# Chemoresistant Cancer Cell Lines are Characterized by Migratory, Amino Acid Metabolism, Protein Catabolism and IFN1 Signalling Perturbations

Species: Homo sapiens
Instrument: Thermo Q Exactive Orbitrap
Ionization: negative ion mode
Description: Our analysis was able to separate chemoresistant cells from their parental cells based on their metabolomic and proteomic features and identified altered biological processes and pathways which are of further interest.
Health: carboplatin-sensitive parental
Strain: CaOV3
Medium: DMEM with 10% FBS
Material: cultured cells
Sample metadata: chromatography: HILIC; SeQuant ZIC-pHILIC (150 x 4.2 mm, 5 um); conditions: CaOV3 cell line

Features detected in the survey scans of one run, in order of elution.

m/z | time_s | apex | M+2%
89.036 | 622 | 3.1e6 | -
186.037 | 623 | 9.6e5 | -
330.913 | 623 | 7.5e5 | -
394.058 | 623 | 7.4e5 | -
89.002 | 624 | 1.9e6 | -
179.955 | 624 | 3.4e6 | -
806.538 | 624 | 9.9e5 | -
366.786 | 626 | 2.3e6 | -
279.851 | 626 | 2.3e6 | -
268.888 | 626 | 2.1e6 | -
240.978 | 626 | 1.2e6 | -
115.020 | 627 | 3.2e6 | -
385.695 | 627 | 3.0e6 | -
387.693 | 627 | 1.1e6 | -
277.853 | 628 | 4.9e6 | -
383.697 | 628 | 3.5e6 | -
235.039 | 628 | 2.4e6 | -
291.181 | 628 | 1.8e6 | -
88.601 | 628 | 1.3e6 | -
461.121 | 628 | 1.1e6 | -
308.098 | 629 | 9.5e5 | -
408.113 | 630 | 2.1e6 | -
190.054 | 630 | 1.4e6 | -
89.450 | 630 | 1.3e6 | -
346.125 | 630 | 8.4e5 | -
91.031 | 631 | 1.3e6 | -
116.035 | 631 | 1.2e6 | -
390.133 | 631 | 1.2e6 | -
386.131 | 631 | 1.0e6 | -
440.142 | 633 | 2.7e6 | -
409.792 | 633 | 1.6e6 | -
92.067 | 633 | 9.5e5 | -
381.129 | 633 | 1.2e6 | -
127.307 | 634 | 3.2e6 | -
216.967 | 634 | 3.1e6 | -
376.141 | 634 | 2.8e6 | -
494.729 | 634 | 1.5e6 | -
496.727 | 634 | 1.1e6 | -
128.769 | 635 | 3.3e6 | -
589.229 | 635 | 1.3e6 | -
103.040 | 635 | 1.2e6 | -
176.056 | 636 | 1.9e6 | -
320.859 | 636 | 1.7e6 | -
407.932 | 636 | 1.3e6 | -
339.122 | 637 | 3.4e6 | -
173.056 | 637 | 1.7e6 | -
387.693 | 637 | 9.6e5 | -
557.255 | 637 | 8.2e5 | -
127.999 | 638 | 3.5e6 | -
127.303 | 638 | 3.3e6 | -
128.773 | 638 | 2.8e6 | -
280.063 | 638 | 1.8e6 | -
259.129 | 638 | 1.5e6 | -
89.035 | 638 | 1.1e6 | -
128.073 | 639 | 3.0e6 | -
187.072 | 640 | 4.2e6 | -
152.002 | 640 | 1.7e6 | -
127.897 | 640 | 1.4e6 | -
372.104 | 640 | 1.3e6 | -
127.997 | 642 | 2.8e6 | -
307.898 | 642 | 1.3e6 | -
183.139 | 643 | 1.6e6 | -
263.023 | 643 | 1.2e6 | -
280.129 | 643 | 8.1e5 | -
158.082 | 643 | 2.3e6 | -
256.093 | 644 | 1.4e6 | -
130.076 | 645 | 3.7e6 | -
130.067 | 645 | 1.6e6 | -
218.966 | 645 | 1.3e6 | -
315.869 | 645 | 1.0e6 | -
227.793 | 646 | 5.0e6 | -
199.134 | 646 | 1.3e6 | -
212.017 | 646 | 7.1e5 | -
227.004 | 647 | 1.9e6 | -
452.082 | 647 | 1.3e6 | -
409.929 | 647 | 1.0e6 | -
296.900 | 647 | 8.0e5 | -
225.006 | 648 | 4.2e6 | -
261.181 | 648 | 1.9e6 | -
137.104 | 648 | 1.7e6 | -
450.085 | 648 | 1.2e6 | -
178.071 | 649 | 3.3e6 | -
210.011 | 649 | 7.3e5 | -
130.097 | 650 | 3.7e6 | -
130.079 | 650 | 2.8e6 | -
130.101 | 650 | 2.5e6 | -
131.084 | 650 | 2.1e6 | -
208.028 | 650 | 1.3e6 | -
115.039 | 650 | 1.1e6 | -
130.107 | 650 | 9.8e5 | -
89.014 | 650 | 8.0e5 | -
219.019 | 650 | 6.9e5 | -
130.072 | 651 | 2.6e6 | -
318.916 | 651 | 1.5e6 | -
278.797 | 651 | 1.1e6 | -
228.934 | 651 | 9.3e5 | -
130.104 | 652 | 1.7e6 | -
302.099 | 652 | 1.1e6 | -
308.098 | 652 | 9.7e5 | -
316.918 | 652 | 1.4e6 | -
